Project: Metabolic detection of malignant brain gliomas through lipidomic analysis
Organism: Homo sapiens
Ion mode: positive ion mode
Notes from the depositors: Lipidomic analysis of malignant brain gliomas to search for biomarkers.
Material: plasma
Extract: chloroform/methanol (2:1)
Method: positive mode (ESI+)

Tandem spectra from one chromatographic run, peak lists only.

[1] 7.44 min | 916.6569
Major, 20-100%	184.0739
Moderate, 5-20%	86.0971, 125.0005, 858.6052, 859.6027
Minor, 0-5%	741.9168

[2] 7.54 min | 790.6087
Major, 20-100%	184.0739
Moderate, 5-20%	86.0972, 125.0003, 732.5568
Minor, 0-5%	60.0817, 733.5588

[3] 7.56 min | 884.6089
Major, 20-100%	184.0740, 884.6091
Moderate, 5-20%	306.2726, 519.6307, 787.1929

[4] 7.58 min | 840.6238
Major, 20-100%	184.0738
Moderate, 5-20%	86.0972, 125.0003, 782.5709
Minor, 0-5%	60.0816, 185.0775, 783.5756

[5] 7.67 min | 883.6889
Major, 20-100%	184.0739
Moderate, 5-20%	86.0972, 125.0003, 782.5704
Minor, 0-5%	783.5811

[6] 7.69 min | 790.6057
Major, 20-100%	184.0739
Moderate, 5-20%	86.0972, 125.0005, 732.5566
Minor, 0-5%	185.0776, 733.5554

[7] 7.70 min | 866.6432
Major, 20-100%	184.0738
Moderate, 5-20%	86.0972, 125.0002, 808.5826
Minor, 0-5%	60.0816

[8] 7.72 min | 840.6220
Major, 20-100%	184.0738
Moderate, 5-20%	86.0972, 125.0003, 782.5708
Minor, 0-5%	60.0817, 783.5763

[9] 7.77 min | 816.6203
Major, 20-100%	184.0739
Moderate, 5-20%	86.0972, 125.0003, 758.5715
Minor, 0-5%	60.0816, 759.5739

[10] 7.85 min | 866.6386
Major, 20-100%	184.0737
Moderate, 5-20%	86.0972, 125.0002, 808.5864
Minor, 0-5%	60.0817, 185.0774, 809.5903

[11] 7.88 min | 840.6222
Major, 20-100%	184.0739
Moderate, 5-20%	86.0972, 125.0004, 782.5714
Minor, 0-5%	60.0818, 783.5692

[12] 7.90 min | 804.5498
Major, 20-100%	184.0739
Moderate, 5-20%	86.0972, 125.0005, 146.9821, 185.0769
Minor, 0-5%	111.0284, 139.9950, 303.2071, 507.5433, 804.5585
